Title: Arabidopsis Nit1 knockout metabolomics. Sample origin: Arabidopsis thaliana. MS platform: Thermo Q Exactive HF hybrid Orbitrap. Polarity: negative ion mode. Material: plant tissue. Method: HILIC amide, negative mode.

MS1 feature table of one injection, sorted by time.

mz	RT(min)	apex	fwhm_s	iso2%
173.006	7.62	6.9e5	2	-
231.048	7.62	4.7e5	3	-
182.043	7.62	4.1e5	3	-
176.020	7.62	3.9e5	3	-
177.022	7.62	3.3e5	3	-
289.037	7.62	3.3e5	3	-
387.105	7.62	2.9e5	6	-
187.022	7.62	2.6e5	2	-
99.044	7.62	2.6e5	3	-
343.125	7.62	2.7e6	3	-
504.029	7.62	2.1e6	4	16
209.066	7.62	1.8e6	4	-
297.119	7.62	1.8e6	3	-
182.990	7.62	1.6e6	5	-
95.013	7.62	1.4e6	3	-
181.071	7.62	1.1e6	3	-
296.135	7.62	1.0e6	3	-
125.023	7.62	9.4e5	2	-
116.071	7.62	8.1e5	6	-
114.055	7.62	7.4e5	6	-
73.028	7.62	6.8e5	6	-
83.013	7.62	6.5e5	3	-
341.109	7.62	5.6e5	3	-
178.048	7.62	4.2e5	3	-
222.983	7.62	3.9e5	4	-
107.034	7.62	3.5e5	4	-
97.028	7.62	3.2e5	4	-
201.001	7.62	2.9e5	5	-
237.062	7.62	2.9e5	3	-
115.039	7.62	2.8e5	4	-
294.120	7.63	1.4e6	2	-
299.098	7.63	1.3e6	2	-
99.008	7.63	1.3e6	9	-
106.980	7.63	1.3e6	5	-
177.076	7.63	1.1e6	3	-
313.130	7.63	1.1e6	2	-
326.110	7.63	9.4e5	2	-
401.112	7.63	8.6e5	2	-
207.051	7.63	8.5e5	7	-
309.113	7.63	8.5e5	5	-
173.045	7.63	7.9e5	5	-
304.068	7.63	7.7e5	4	-
102.018	7.63	7.0e5	3	-
390.054	7.63	4.9e5	4	-
293.099	7.63	4.8e5	2	-
165.040	7.63	4.7e5	7	-
223.028	7.63	4.2e5	5	-
282.083	7.63	4.0e5	2	-
189.996	7.63	3.9e5	2	-
109.010	7.63	2.8e5	4	-
422.026	7.63	3.0e6	5	13
168.033	7.63	2.9e6	3	-
195.033	7.63	2.2e6	4	-
133.066	7.63	1.8e6	3	-
146.045	7.63	1.6e6	3	-
174.016	7.63	8.9e5	4	-
144.029	7.63	8.5e5	5	-
359.120	7.63	7.6e5	3	-
315.094	7.63	6.7e5	2	-
120.995	7.63	6.7e5	6	-
132.029	7.63	5.6e5	4	-
209.049	7.63	5.5e5	2	-
338.110	7.63	4.2e5	2	-
230.067	7.63	3.2e5	4	-
301.060	7.63	3.1e5	3	-
403.146	7.63	2.9e5	1	-
277.055	7.63	2.8e5	2	-
204.087	7.63	2.7e5	5	-
79.956	7.63	2.6e5	3	-
193.035	7.64	2.7e6	4	-
75.007	7.64	7.7e5	3	-
124.006	7.64	3.7e5	2	-
177.887	7.64	3.6e5	3	-
297.047	7.64	3.5e5	2	-
172.230	7.64	3.5e5	3	-
325.057	7.64	3.3e5	4	-
178.032	7.64	3.2e5	3	-
303.035	7.64	2.7e5	3	-
295.067	7.65	3.4e6	3	-
172.097	7.65	2.3e6	5	-
361.068	7.65	1.1e6	3	-
144.066	7.65	3.1e5	4	-
238.036	7.65	2.2e6	3	-
122.024	7.65	1.8e6	3	-
325.078	7.65	1.7e6	3	-
158.081	7.65	4.0e5	3	-
219.051	7.65	3.7e5	3	-
132.593	7.65	3.2e5	2	-
173.009	7.66	4.0e6	3	-
129.018	7.66	2.8e6	4	-
145.013	7.66	1.9e6	3	-
351.057	7.66	1.3e6	3	-
167.020	7.66	6.9e5	4	-
193.071	7.66	6.8e5	4	-
216.051	7.66	6.6e5	4	-
111.008	7.66	6.0e5	4	-
132.592	7.66	5.7e5	2	-
355.089	7.66	5.5e5	3	-
133.436	7.66	5.3e5	3	-
142.050	7.66	4.4e5	3	-
357.083	7.66	4.3e5	3	-
189.076	7.66	4.2e5	3	-
397.081	7.66	4.1e5	3	-
174.389	7.66	4.0e5	3	-
233.030	7.66	3.5e5	5	-
134.907	7.66	3.2e5	3	-
235.028	7.66	3.1e5	4	-
131.158	7.66	2.6e5	4	-
147.029	7.67	3.6e6	4	-
191.056	7.67	2.9e6	5	-
215.032	7.67	2.3e6	5	-
72.992	7.67	1.1e6	5	-
163.024	7.67	8.6e5	6	-
360.115	7.67	4.9e5	3	-
365.086	7.67	4.5e5	1	-
260.003	7.67	3.7e5	4	-
126.019	7.67	3.6e5	5	-
194.049	7.67	3.3e5	2	-
238.020	7.67	2.8e5	4	-
242.052	7.68	3.9e6	5	-
239.059	7.68	1.8e6	8	-
217.029	7.68	7.8e5	3	-
361.055	7.68	5.7e5	2	-
91.002	7.68	2.0e6	9	-
146.965	7.68	5.5e5	2	-
233.080	7.68	3.2e5	2	-
177.040	7.69	1.9e6	4	-
245.043	7.69	1.1e6	2	-
359.120	7.69	9.3e5	2	-
162.040	7.69	9.1e5	2	-
315.094	7.69	7.0e5	2	-
254.015	7.69	5.2e5	3	-
159.029	7.69	4.4e5	3	-
389.131	7.69	2.7e5	2	-
209.066	7.70	1.6e6	3	-
302.073	7.70	1.6e6	2	-
267.055	7.70	1.3e6	8	-
403.052	7.70	4.7e5	10	-
234.023	7.70	3.8e5	3	-
247.040	7.70	2.9e5	3	-
382.101	7.71	4.3e5	2	-
132.066	7.72	1.1e6	3	-
500.142	7.73	2.8e5	3	-
89.023	7.74	1.9e6	17	-
309.119	7.74	8.1e5	6	-
217.992	7.75	1.8e6	16	-
154.998	7.75	6.3e5	4	-
289.018	7.75	6.1e5	14	-
260.024	7.75	6.0e5	2	-
103.002	7.75	4.8e5	3	-
215.019	7.75	4.4e5	3	-
304.068	7.75	2.9e5	4	-
277.020	7.75	2.8e5	3	-
61.987	7.76	4.1e6	3	-
260.078	7.77	2.6e5	4	-
71.013	7.78	8.3e5	3	-
88.039	7.78	3.4e5	2	-
103.003	7.78	5.1e5	3	-
159.040	7.78	3.5e5	2	-
161.045	7.79	2.9e6	5	-
119.034	7.79	2.3e6	5	-
205.035	7.79	1.8e6	3	-
88.039	7.79	1.0e6	2	-
349.089	7.79	4.6e5	2	-
375.105	7.80	4.5e5	5	-
392.052	7.80	3.6e5	2	-
91.002	7.81	1.9e6	6	-
135.029	7.81	1.5e6	2	-
252.055	7.81	5.4e5	2	-
146.965	7.82	5.6e5	2	-
261.073	7.82	2.8e5	2	-
343.125	7.83	2.9e5	3	-
409.136	7.84	4.0e5	3	-
314.089	7.84	2.6e5	2	-
105.018	7.85	1.0e6	6	-
133.049	7.85	3.7e5	2	-
135.029	7.85	3.7e6	3	-
193.035	7.85	4.8e5	3	-
119.034	7.86	7.5e5	6	-
134.017	7.87	2.6e6	4	-
173.008	7.87	8.7e5	3	-
353.099	7.88	3.2e5	2	-
146.965	7.88	7.7e5	2	-
133.008	7.88	4.7e5	2	-
506.152	7.88	3.9e5	2	-
523.142	7.88	3.8e5	3	-
594.169	7.88	3.6e5	2	-
175.060	7.90	1.6e6	5	-
337.078	7.90	1.0e6	2	-
133.049	7.90	8.8e5	3	-
281.088	7.90	3.7e5	2	-
245.114	7.90	3.4e5	2	-
486.159	7.90	3.1e5	3	-
101.023	7.91	5.0e5	3	-
155.045	7.91	3.5e5	2	-
348.058	7.91	2.9e5	8	-
144.029	7.94	5.1e5	4	-
159.077	7.94	4.2e5	3	-
146.965	7.95	9.1e5	3	-
88.039	7.95	9.5e5	1	-
130.050	7.95	7.1e5	1	-
252.055	7.95	3.6e5	3	-
91.002	7.96	2.0e6	10	-
133.040	7.96	1.2e6	4	-
133.006	7.96	9.6e5	3	-
133.005	7.96	4.5e5	3	-
133.022	7.96	3.2e5	6	-
174.040	7.97	2.2e6	3	-
163.060	7.97	2.2e6	3	-
130.050	7.97	1.7e6	2	-
71.013	7.97	1.5e6	5	-
133.019	7.97	1.3e6	4	-
193.071	7.97	8.5e5	10	-
91.058	7.97	8.1e5	4	-
105.018	7.97	7.9e5	4	-
294.045	7.97	7.3e5	5	-
277.055	7.97	3.4e5	8	-
88.039	7.98	3.8e6	2	-
287.052	7.98	2.1e6	2	-
207.051	7.98	2.1e6	4	20
133.042	7.98	1.6e6	2	-
179.001	7.98	1.4e6	9	5
132.986	7.98	1.4e6	4	-
133.008	7.98	1.4e6	3	-
111.019	7.98	7.9e5	2	-
227.997	7.98	6.8e5	2	-
419.141	7.98	6.3e5	7	-
345.104	7.98	3.3e5	4	-
154.998	7.98	3.1e5	3	-
85.028	7.98	2.8e5	3	-
366.068	7.98	1.8e6	2	-
417.079	7.98	1.3e6	3	-
132.984	7.98	1.2e6	4	-
371.060	7.98	3.9e5	2	-
385.045	7.98	2.6e5	3	-
245.030	7.99	5.1e5	3	-
607.153	7.99	5.0e5	2	-
629.135	7.99	4.8e5	2	-
154.965	7.99	4.5e5	1	-
167.045	7.99	3.6e5	2	-
111.008	7.99	2.7e5	6	-
88.039	8.00	2.1e6	2	-
91.002	8.00	2.0e6	5	-
160.061	8.00	9.9e5	2	-
367.107	8.00	3.4e5	2	-
215.023	8.00	3.2e5	2	-
112.985	8.04	6.8e5	7	-
159.077	8.04	5.9e5	3	-
346.099	8.05	2.8e6	3	-
283.104	8.05	2.8e6	2	3
146.081	8.05	1.0e6	2	-
493.178	8.05	9.5e5	2	-
341.091	8.05	6.1e5	2	-
233.024	8.05	4.3e5	2	-
251.077	8.05	3.7e5	2	-
319.080	8.05	3.6e5	2	-
329.109	8.06	3.5e6	2	3
78.958	8.06	5.4e5	2	-
183.974	8.06	5.2e5	2	-
449.152	8.06	4.8e5	4	-
475.131	8.06	2.8e5	3	-
210.007	8.06	3.2e6	2	5
395.096	8.06	1.4e6	3	10
302.073	8.07	1.7e6	3	-
239.077	8.07	1.1e6	3	-
351.070	8.08	1.3e6	3	-
216.062	8.08	5.2e5	2	-
113.023	8.08	3.6e5	26	-
146.045	8.08	3.2e5	3	-
310.057	8.09	9.1e5	2	-
407.096	8.09	4.7e5	6	-
78.958	8.09	1.2e6	4	-
427.117	8.10	3.3e5	2	-
291.048	8.10	2.6e5	6	-
278.052	8.11	1.1e6	4	-
233.078	8.11	6.6e5	2	-
222.978	8.11	5.8e5	4	-
195.962	8.11	4.9e5	7	-
244.960	8.11	4.1e5	4	-
234.044	8.11	3.1e5	3	-
99.008	8.11	2.7e5	10	-
119.053	8.12	1.6e6	1	-
285.086	8.12	3.2e5	2	-
252.026	8.12	3.1e5	4	-
295.104	8.13	3.0e6	3	-
193.035	8.13	5.7e5	4	-
358.099	8.13	3.4e5	3	-
119.053	8.13	2.7e6	2	-
91.002	8.13	1.9e6	6	-
133.016	8.13	1.7e6	3	-
133.041	8.13	1.1e6	3	-
259.091	8.13	7.2e5	3	-
204.087	8.13	4.7e5	3	-
389.130	8.13	3.7e5	5	-
223.028	8.14	3.5e6	12	6
74.023	8.14	3.3e6	3	-
202.035	8.14	2.7e6	6	-
235.046	8.14	1.7e6	4	-
89.023	8.14	1.7e6	3	-
225.004	8.14	1.6e6	8	-
129.018	8.14	1.6e6	3	-
160.061	8.14	1.2e6	2	-
132.984	8.14	9.7e5	4	-
133.007	8.14	8.9e5	6	-
72.992	8.14	8.8e5	4	-
395.120	8.14	8.5e5	3	-
320.054	8.14	8.0e5	2	-
407.131	8.14	6.6e5	3	-
321.058	8.14	6.4e5	2	-
87.007	8.14	6.3e5	10	-
265.039	8.14	6.2e5	5	-
220.065	8.14	6.2e5	2	-
239.059	8.14	5.4e5	5	-
111.008	8.14	5.3e5	4	-
230.043	8.14	5.1e5	3	-
192.059	8.14	5.0e5	4	-
255.000	8.14	4.7e5	6	-
269.070	8.14	4.6e5	6	-
351.130	8.14	4.2e5	3	-
117.018	8.14	4.0e5	5	-
72.008	8.14	3.9e5	3	-
184.024	8.14	3.8e5	5	-
271.010	8.14	3.7e5	5	-
103.002	8.14	3.6e5	5	-
186.038	8.14	3.5e5	7	-
203.028	8.14	3.4e5	6	-
289.020	8.14	3.4e5	2	-
375.115	8.14	3.4e5	9	-
419.047	8.14	3.4e5	9	-
189.003	8.14	3.3e5	2	-
221.049	8.14	3.2e5	4	-
204.051	8.14	3.1e5	1	-
88.987	8.14	2.9e5	5	-
207.014	8.14	2.7e5	2	-
209.009	8.14	2.7e5	5	-
253.039	8.14	2.7e5	7	-
267.055	8.14	2.6e5	6	-
160.024	8.15	1.5e6	2	-
215.023	8.15	1.0e6	2	-
370.099	8.15	9.7e5	2	-
133.008	8.15	6.7e5	6	-
304.034	8.15	5.0e5	2	-
319.031	8.15	4.5e5	4	-
203.103	8.15	3.4e5	3	-
345.104	8.15	3.2e5	4	-
326.073	8.15	2.6e5	2	-
110.984	8.16	2.6e6	3	-
332.084	8.16	3.6e5	2	-
116.034	8.16	2.3e6	2	-
286.057	8.16	6.3e5	3	-
205.035	8.16	3.6e5	3	-
138.970	8.17	3.1e6	2	-
101.023	8.17	1.8e6	4	-
89.023	8.17	9.3e5	6	-
243.062	8.17	6.9e5	6	-
94.980	8.17	5.9e5	2	-
217.992	8.20	6.9e5	6	-
265.057	8.20	2.7e5	3	-
91.002	8.21	1.9e6	5	-
245.030	8.21	5.4e5	3	-
111.008	8.21	2.9e5	7	-
132.066	8.22	3.8e6	3	-
124.006	8.22	3.1e6	2	-
166.017	8.22	2.5e6	2	-
231.098	8.22	1.4e6	3	-
312.095	8.23	3.6e6	2	2
160.061	8.23	2.0e6	3	-
224.077	8.23	9.4e5	5	-
375.091	8.23	6.5e5	4	-
204.051	8.23	4.3e5	2	-
344.040	8.23	4.1e5	2	-
291.047	8.23	3.9e5	5	-
159.077	8.23	2.7e5	2	-
188.056	8.23	7.5e5	4	-
300.073	8.24	7.7e5	3	-
256.083	8.24	6.1e5	3	-
133.041	8.24	5.8e5	3	-
271.069	8.24	4.2e5	3	-
122.024	8.24	3.0e5	3	-
74.023	8.26	1.2e6	2	-
255.055	8.27	2.3e6	3	3
193.035	8.27	2.1e6	3	-
89.023	8.27	1.9e6	2	-
402.089	8.27	1.7e6	2	-
146.965	8.27	1.6e6	3	-
71.012	8.27	1.5e6	3	-
353.036	8.27	1.4e6	8	-
163.060	8.27	1.3e6	2	-
237.044	8.27	1.2e6	3	3
129.018	8.27	1.1e6	8	-
174.040	8.27	8.1e5	3	-
335.026	8.27	6.5e5	6	-
254.015	8.27	6.3e5	3	-
136.032	8.27	6.0e5	3	-
131.034	8.27	5.6e5	7	-
105.018	8.27	5.3e5	11	-
150.048	8.27	4.8e5	3	-
220.046	8.27	3.9e5	2	-
339.093	8.27	3.7e5	2	-
75.007	8.27	3.6e5	5	-
